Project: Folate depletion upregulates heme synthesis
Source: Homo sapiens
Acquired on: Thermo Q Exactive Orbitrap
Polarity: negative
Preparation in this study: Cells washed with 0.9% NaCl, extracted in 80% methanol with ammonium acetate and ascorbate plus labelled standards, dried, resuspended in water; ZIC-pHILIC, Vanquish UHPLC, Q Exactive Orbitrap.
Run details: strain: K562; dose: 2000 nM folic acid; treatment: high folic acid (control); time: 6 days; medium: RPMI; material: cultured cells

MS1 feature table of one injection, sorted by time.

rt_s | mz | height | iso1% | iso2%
745 | 357.046 | 1.4e5 | 10 | -
745 | 401.036 | 9.4e4 | - | -
746 | 96.969 | 4.6e5 | - | -
746 | 328.031 | 2.1e5 | - | -
746 | 304.078 | 2.0e5 | - | -
746 | 248.041 | 1.8e5 | 11 | -
746 | 274.020 | 1.5e5 | - | -
746 | 204.051 | 1.1e5 | - | -
746 | 413.036 | 9.7e4 | 22 | -
748 | 233.030 | 9.3e4 | - | -
749 | 399.010 | 1.4e5 | - | -
750 | 269.045 | 1.2e5 | - | -
750 | 269.018 | 9.2e4 | - | -
753 | 142.998 | 2.0e5 | - | -
755 | 422.088 | 4.9e5 | 15 | 4
755 | 157.020 | 1.1e5 | - | -
755 | 115.999 | 1.1e5 | - | -
755 | 322.041 | 9.0e4 | - | -
757 | 117.019 | 1.9e5 | - | -
758 | 226.036 | 7.9e5 | 11 | -
759 | 136.040 | 1.2e5 | - | -
761 | 111.009 | 5.2e5 | - | -
761 | 197.987 | 3.0e5 | 6 | -
761 | 419.047 | 8.5e4 | 17 | -
763 | 216.999 | 1.2e5 | - | -
763 | 318.047 | 9.9e4 | - | -
763 | 222.915 | 8.8e4 | - | -
766 | 185.045 | 2.7e5 | 10 | -
766 | 338.049 | 1.7e5 | - | -
766 | 273.025 | 1.3e5 | - | -
766 | 131.082 | 1.0e5 | - | -
766 | 279.053 | 8.5e4 | - | -
768 | 337.041 | 3.8e5 | - | -
768 | 304.061 | 2.6e5 | 15 | -
769 | 370.021 | 2.0e5 | - | -
770 | 303.036 | 3.0e5 | 13 | -
770 | 214.987 | 1.7e5 | - | -
770 | 215.056 | 9.5e4 | - | -
771 | 386.036 | 1.7e5 | 18 | -
772 | 403.052 | 5.0e5 | 19 | 5
772 | 297.025 | 1.5e5 | 12 | -
772 | 307.031 | 1.4e5 | - | -
772 | 371.026 | 1.3e5 | 11 | -
772 | 319.031 | 1.2e5 | 13 | -
772 | 78.959 | 1.2e5 | - | -
772 | 185.009 | 1.0e5 | - | -
772 | 187.025 | 8.7e4 | - | -
773 | 290.052 | 6.2e5 | 11 | 3
773 | 271.472 | 2.9e5 | 21 | -
773 | 340.031 | 1.5e5 | 19 | -
774 | 559.931 | 2.4e5 | - | -
774 | 581.913 | 1.0e5 | 14 | -
774 | 372.971 | 9.9e4 | - | -
776 | 442.017 | 2.6e5 | 12 | -
777 | 135.030 | 6.3e5 | - | -
777 | 177.004 | 2.6e5 | - | -
777 | 320.026 | 2.4e5 | 12 | -
777 | 601.009 | 2.1e5 | 17 | 4
777 | 402.995 | 1.6e5 | 10 | -
777 | 258.025 | 1.5e5 | 10 | -
777 | 543.968 | 1.2e5 | - | -
777 | 186.041 | 9.4e4 | - | -
777 | 331.031 | 8.8e4 | - | -
778 | 543.949 | 6.5e5 | 26 | 17
778 | 622.993 | 8.8e4 | 21 | -
779 | 133.014 | 8.3e5 | 5 | -
779 | 90.971 | 4.0e5 | - | -
779 | 304.031 | 2.7e5 | 11 | -
779 | 147.030 | 1.6e5 | - | -
779 | 115.004 | 1.2e5 | - | -
779 | 388.945 | 1.2e5 | - | -
779 | 319.042 | 8.8e4 | - | -
779 | 295.030 | 8.6e4 | - | -
781 | 204.015 | 2.2e5 | - | -
781 | 287.041 | 1.8e5 | 14 | -
781 | 330.047 | 1.5e5 | 13 | -
783 | 492.093 | 1.5e5 | 16 | -
785 | 201.004 | 1.3e5 | - | -
785 | 201.040 | 9.8e4 | - | -
787 | 453.066 | 5.2e5 | 14 | 3
788 | 226.029 | 3.2e5 | 20 | -
788 | 240.871 | 9.7e4 | - | -
789 | 240.015 | 1.6e5 | - | -
789 | 343.042 | 1.0e5 | 17 | -
790 | 225.004 | 1.0e5 | - | -
794 | 231.014 | 6.1e5 | 10 | -
794 | 159.030 | 3.4e5 | 9 | -
794 | 301.020 | 1.2e5 | 15 | -
796 | 241.035 | 2.9e5 | 11 | -
796 | 132.030 | 1.6e5 | - | -
797 | 277.056 | 1.3e5 | 12 | -
798 | 232.924 | 1.2e5 | - | -
801 | 153.067 | 4.3e5 | 8 | -
803 | 328.031 | 5.7e5 | 12 | -
805 | 293.015 | 2.4e5 | - | -
805 | 332.026 | 1.7e5 | 10 | -
805 | 343.031 | 1.5e5 | 15 | -
807 | 161.009 | 4.3e5 | 6 | -
807 | 204.999 | 1.0e5 | - | -
807 | 142.999 | 9.6e4 | - | -
809 | 187.025 | 4.7e5 | 7 | -
809 | 217.035 | 2.6e5 | 10 | -
809 | 262.020 | 1.7e5 | - | -
809 | 261.025 | 1.4e5 | 10 | -
809 | 291.036 | 1.2e5 | - | -
809 | 348.057 | 1.1e5 | 13 | -
812 | 143.108 | 2.5e5 | - | -
812 | 364.026 | 2.3e5 | - | -
812 | 127.004 | 2.0e5 | - | -
812 | 424.036 | 1.6e5 | 14 | -
812 | 239.019 | 1.2e5 | - | -
812 | 358.009 | 1.1e5 | 14 | -
812 | 210.992 | 1.1e5 | - | -
812 | 172.061 | 9.1e4 | - | -
812 | 216.999 | 8.8e4 | - | -
813 | 321.065 | 7.4e5 | - | -
813 | 342.044 | 6.8e5 | 11 | -
813 | 663.116 | 1.2e5 | 26 | -
814 | 216.051 | 3.1e5 | 13 | -
814 | 110.024 | 1.7e5 | - | -
814 | 211.025 | 1.5e5 | - | -
814 | 159.527 | 1.5e5 | 19 | -
814 | 284.041 | 1.3e5 | - | -
816 | 323.025 | 1.8e5 | - | -
816 | 386.008 | 1.1e5 | 14 | -
816 | 292.031 | 8.6e4 | 12 | -
820 | 227.020 | 2.6e5 | 8 | -
820 | 96.970 | 1.9e5 | - | -
820 | 240.015 | 1.5e5 | 12 | -
822 | 140.983 | 2.2e5 | - | -
827 | 381.058 | 2.0e5 | 16 | -
827 | 188.939 | 1.6e5 | - | -
837 | 313.186 | 9.4e4 | 12 | -
838 | 319.063 | 9.3e4 | - | -
840 | 315.047 | 5.2e5 | 13 | 3
844 | 197.009 | 4.1e5 | - | -
844 | 125.024 | 1.7e5 | - | -
849 | 232.924 | 2.3e5 | - | -
851 | 156.943 | 1.9e5 | - | -
851 | 122.967 | 1.4e5 | - | -
851 | 228.932 | 1.2e5 | - | -
853 | 90.971 | 3.5e5 | - | -
853 | 273.025 | 2.4e5 | - | -
853 | 116.928 | 1.0e5 | - | -
855 | 194.906 | 1.8e5 | - | -
855 | 222.915 | 1.5e5 | - | -
860 | 181.014 | 2.6e5 | 9 | -
860 | 94.993 | 1.5e5 | - | -
861 | 225.004 | 1.1e5 | - | -
862 | 331.067 | 2.2e5 | 14 | -
862 | 155.035 | 2.1e5 | - | -
862 | 137.024 | 1.8e5 | - | -
862 | 173.957 | 1.5e5 | - | -
862 | 153.019 | 8.5e4 | - | -
864 | 223.025 | 3.3e5 | - | -
866 | 235.079 | 1.8e5 | - | -
868 | 229.062 | 2.0e5 | - | -
871 | 293.176 | 4.6e5 | - | -
871 | 164.056 | 2.1e5 | - | -
871 | 203.020 | 1.5e5 | - | -
871 | 134.046 | 9.8e4 | - | -
872 | 565.293 | 1.5e5 | - | -
873 | 195.086 | 7.3e5 | - | -
873 | 521.327 | 4.8e5 | 18 | 4
873 | 290.051 | 2.2e5 | - | -
873 | 391.180 | 1.8e5 | 13 | -
875 | 347.216 | 4.3e5 | 11 | -
875 | 156.078 | 3.5e5 | - | -
875 | 91.022 | 2.9e5 | - | -
875 | 178.060 | 2.7e5 | 8 | -
875 | 174.102 | 2.1e5 | - | -
875 | 695.442 | 1.4e5 | - | -
875 | 235.121 | 1.3e5 | - | -
877 | 183.112 | 2.2e5 | - | -
879 | 173.096 | 1.0e5 | - | -
879 | 294.179 | 9.3e4 | - | -
884 | 143.108 | 2.7e5 | - | -
884 | 237.124 | 2.6e5 | - | -
886 | 295.034 | 1.0e5 | - | -
886 | 174.955 | 9.8e4 | - | -
887 | 301.050 | 1.1e5 | - | -
888 | 154.947 | 5.2e5 | - | -
888 | 90.971 | 3.3e5 | - | -
897 | 116.928 | 1.2e5 | - | -
914 | 91.022 | 2.2e5 | - | -
916 | 90.971 | 3.2e5 | - | -
943 | 91.022 | 2.4e5 | - | -
956 | 156.943 | 2.4e5 | - | -
971 | 90.971 | 3.4e5 | - | -
988 | 94.993 | 2.9e5 | - | -
991 | 91.022 | 2.5e5 | - | -
993 | 156.960 | 1.7e5 | - | -
999 | 143.108 | 2.3e5 | - | -
1013 | 94.993 | 3.3e5 | - | -
1017 | 314.886 | 9.7e4 | - | -
1019 | 90.971 | 3.1e5 | - | -
1022 | 406.902 | 1.5e5 | - | -
1023 | 328.925 | 2.1e5 | - | -
1028 | 94.993 | 3.3e5 | - | -
1030 | 91.022 | 2.3e5 | - | -
1030 | 143.108 | 2.1e5 | - | -
1032 | 172.970 | 1.2e5 | - | -
1037 | 135.030 | 5.0e5 | - | -
1037 | 90.971 | 3.0e5 | - | -
1041 | 250.947 | 2.0e5 | - | -
1041 | 254.919 | 1.5e5 | - | -
1045 | 94.993 | 3.7e5 | - | -
1045 | 90.971 | 3.0e5 | - | -
1063 | 120.972 | 1.2e5 | - | -
1067 | 154.960 | 1.1e5 | - | -
1069 | 94.993 | 3.9e5 | - | -
1080 | 94.993 | 3.9e5 | - | -
1089 | 162.960 | 9.6e4 | - | -
1091 | 135.030 | 3.8e5 | - | -
1091 | 91.022 | 2.8e5 | - | -
1094 | 90.971 | 2.9e5 | - | -
1098 | 156.908 | 1.4e5 | 20 | -
1107 | 94.993 | 4.4e5 | - | -
1111 | 135.030 | 3.4e5 | - | -
1118 | 417.855 | 9.9e4 | - | -
1122 | 94.993 | 3.6e5 | - | -
1124 | 144.975 | 7.7e5 | - | -
1124 | 134.985 | 1.1e5 | - | -
1126 | 200.957 | 1.6e5 | - | -
1126 | 860.385 | 1.0e5 | - | -
1128 | 143.108 | 2.6e5 | - | -
1128 | 262.907 | 1.1e5 | - | -
1131 | 122.972 | 3.1e5 | - | -
1131 | 372.894 | 1.8e5 | - | -
1131 | 189.008 | 1.3e5 | - | -
1133 | 222.915 | 2.4e5 | - | -
1133 | 256.926 | 2.0e5 | - | -
1133 | 417.855 | 1.6e5 | - | -
1133 | 253.927 | 1.2e5 | - | -
1133 | 450.841 | 8.7e4 | - | -
1135 | 82.975 | 6.0e5 | - | -
1135 | 122.972 | 3.8e5 | - | -
1135 | 792.745 | 2.7e5 | - | -
1135 | 190.955 | 2.3e5 | - | -
1135 | 228.916 | 2.1e5 | - | -
1135 | 311.891 | 1.7e5 | - | -
1135 | 489.853 | 1.5e5 | - | -
1135 | 294.881 | 1.4e5 | - | -
1135 | 303.909 | 1.3e5 | - | -
1135 | 367.906 | 1.3e5 | - | -
1135 | 334.869 | 1.2e5 | - | -
1135 | 386.880 | 1.2e5 | - | -
1135 | 590.815 | 9.8e4 | - | -
1136 | 376.907 | 2.8e5 | - | -
1136 | 454.351 | 2.1e5 | - | -
1137 | 838.061 | 7.5e5 | - | -
1137 | 295.405 | 7.2e5 | - | -
1137 | 228.943 | 6.0e5 | - | -
1137 | 983.676 | 5.7e5 | - | -
1137 | 228.922 | 4.5e5 | - | -
1137 | 164.964 | 3.8e5 | - | -
1137 | 400.846 | 3.1e5 | - | -
1137 | 344.877 | 2.2e5 | - | -
1137 | 789.741 | 2.0e5 | - | -
1137 | 291.895 | 1.5e5 | - | -
1137 | 333.898 | 1.5e5 | - | -
1137 | 294.925 | 1.3e5 | - | -
1137 | 522.863 | 1.2e5 | - | -
1137 | 684.111 | 1.2e5 | - | -
1137 | 555.826 | 1.1e5 | - | -
1137 | 100.219 | 1.0e5 | - | -
1137 | 505.834 | 9.0e4 | - | -
1137 | 538.818 | 8.5e4 | - | -
1137 | 614.301 | 8.5e4 | - | -
1138 | 277.924 | 8.0e5 | - | -
1138 | 633.296 | 6.6e5 | 72 | -
1138 | 661.450 | 1.0e5 | - | -
1139 | 686.280 | 9.0e5 | 59 | -
1139 | 442.864 | 8.8e5 | - | -
1139 | 666.281 | 7.5e5 | 64 | -
1139 | 873.381 | 7.1e5 | - | -
1139 | 754.086 | 6.5e5 | - | -
1139 | 767.417 | 6.1e5 | - | -
1139 | 860.051 | 5.8e5 | - | -
1139 | 732.094 | 5.7e5 | - | -
1139 | 898.209 | 4.6e5 | - | -
1139 | 246.942 | 4.4e5 | - | -
1139 | 400.840 | 4.0e5 | - | -
1139 | 204.971 | 3.9e5 | - | -
1139 | 389.877 | 3.6e5 | - | -
1139 | 91.639 | 3.4e5 | - | -
1139 | 91.637 | 3.0e5 | - | -
1139 | 188.927 | 2.6e5 | - | -
1139 | 527.330 | 2.3e5 | - | -
1139 | 79.865 | 2.2e5 | - | -
1139 | 79.864 | 2.1e5 | - | -
1139 | 70.313 | 1.8e5 | - | -
1139 | 103.413 | 1.6e5 | - | -
1139 | 188.870 | 1.6e5 | - | -
1139 | 349.389 | 1.6e5 | 71 | -
1139 | 315.401 | 1.5e5 | - | -
1139 | 697.107 | 1.4e5 | - | -
1139 | 70.312 | 1.3e5 | - | -
1139 | 82.087 | 1.3e5 | - | -
1139 | 419.866 | 1.3e5 | - | -
1139 | 692.784 | 1.2e5 | - | -
1139 | 314.918 | 1.1e5 | - | -
1140 | 696.773 | 3.9e5 | - | -
1140 | 683.776 | 1.9e5 | - | -
1140 | 667.284 | 1.4e5 | - | -
1141 | 758.758 | 9.1e5 | - | -
1141 | 970.686 | 8.5e5 | - | -
1141 | 789.407 | 8.1e5 | - | -
1141 | 613.300 | 8.0e5 | - | -
1141 | 950.690 | 7.8e5 | - | -
1141 | 683.442 | 7.6e5 | - | -
1141 | 580.312 | 6.2e5 | 61 | -
1141 | 614.802 | 5.9e5 | - | -
1141 | 772.248 | 5.7e5 | - | -
1141 | 895.372 | 5.6e5 | - | -
1141 | 878.212 | 5.6e5 | - | -
1141 | 82.975 | 5.3e5 | - | -
1141 | 845.228 | 4.0e5 | 133 | -
1141 | 270.942 | 4.0e5 | - | -
1141 | 944.025 | 3.2e5 | - | -
1141 | 931.193 | 3.0e5 | - | -
1141 | 228.947 | 2.1e5 | - | -
1141 | 454.852 | 2.1e5 | - | -
1141 | 767.751 | 1.9e5 | - | -
1141 | 73.978 | 1.8e5 | - | -
1141 | 296.919 | 1.8e5 | - | -
1141 | 335.397 | 1.7e5 | - | -
1141 | 362.891 | 1.6e5 | - | -
1141 | 73.977 | 1.5e5 | - | -
1141 | 438.865 | 1.5e5 | - | -
1141 | 654.791 | 1.4e5 | - | -
1141 | 76.199 | 1.4e5 | - | -
1141 | 76.200 | 1.4e5 | - | -
1141 | 334.923 | 1.3e5 | - | -
1141 | 229.023 | 1.1e5 | - | -
1141 | 378.886 | 9.2e4 | - | -
1141 | 85.751 | 9.1e4 | - | -
1141 | 609.788 | 8.6e4 | - | -
1142 | 294.921 | 4.1e5 | - | -
1142 | 310.935 | 3.0e5 | - | -
1142 | 648.119 | 1.6e5 | - | -
1143 | 484.850 | 8.9e5 | 8 | -
1143 | 560.316 | 7.9e5 | 10 | -
1143 | 739.261 | 7.6e5 | - | -
1143 | 188.948 | 6.0e5 | - | -
1143 | 825.229 | 5.3e5 | - | -
1143 | 792.244 | 5.3e5 | - | -
1143 | 480.852 | 3.6e5 | - | -
1143 | 400.895 | 3.6e5 | - | -
1143 | 202.952 | 3.4e5 | - | -
1143 | 334.917 | 3.4e5 | - | -
1143 | 966.014 | 3.0e5 | - | -
1143 | 334.913 | 2.9e5 | - | -
1143 | 124.001 | 2.4e5 | - | -
1143 | 416.899 | 2.0e5 | - | -
1143 | 449.861 | 1.9e5 | - | -
1143 | 347.908 | 1.8e5 | - | -
1143 | 951.193 | 1.8e5 | - | -
1143 | 720.768 | 1.8e5 | - | -
1143 | 878.714 | 1.7e5 | - | -
1143 | 100.001 | 1.6e5 | - | -
1143 | 394.851 | 1.5e5 | - | -
1143 | 482.870 | 1.5e5 | - | -
1143 | 189.008 | 1.4e5 | - | -
1143 | 257.921 | 1.3e5 | - | -
1143 | 478.857 | 1.3e5 | - | -
1143 | 87.974 | 1.2e5 | - | -
1143 | 85.752 | 1.1e5 | - | -
1143 | 333.898 | 1.1e5 | - | -
1143 | 402.884 | 1.0e5 | - | -
1143 | 578.813 | 1.0e5 | - | -
1143 | 73.727 | 9.6e4 | - | -
1143 | 400.652 | 9.2e4 | - | -
1143 | 87.973 | 9.2e4 | - | -
1143 | 468.855 | 8.7e4 | - | -
1144 | 294.917 | 3.5e5 | - | -
1145 | 171.960 | 5.7e5 | - | -
1145 | 188.946 | 5.0e5 | - | -
1145 | 228.941 | 4.8e5 | - | -
1145 | 343.896 | 4.2e5 | - | -
1145 | 237.932 | 4.1e5 | - | -
1145 | 548.828 | 3.5e5 | - | -
1145 | 825.062 | 2.4e5 | - | -
1145 | 439.863 | 2.4e5 | - | -
1145 | 168.961 | 1.3e5 | - | -
1145 | 123.004 | 1.2e5 | - | -
1145 | 383.889 | 9.7e4 | - | -
1148 | 188.931 | 5.5e5 | - | -
1148 | 400.890 | 2.3e5 | - | -
1148 | 328.879 | 1.5e5 | - | -
1148 | 364.873 | 1.4e5 | - | -
1148 | 220.179 | 1.3e5 | - | -
1150 | 266.929 | 2.1e5 | - | -
1150 | 397.860 | 1.2e5 | - | -
1152 | 188.932 | 3.4e5 | - | -
1152 | 200.957 | 1.8e5 | - | -
1152 | 189.010 | 1.1e5 | - | -
1152 | 164.978 | 9.5e4 | - | -
1153 | 306.921 | 1.7e5 | - | -
1154 | 895.706 | 9.4e4 | - | -
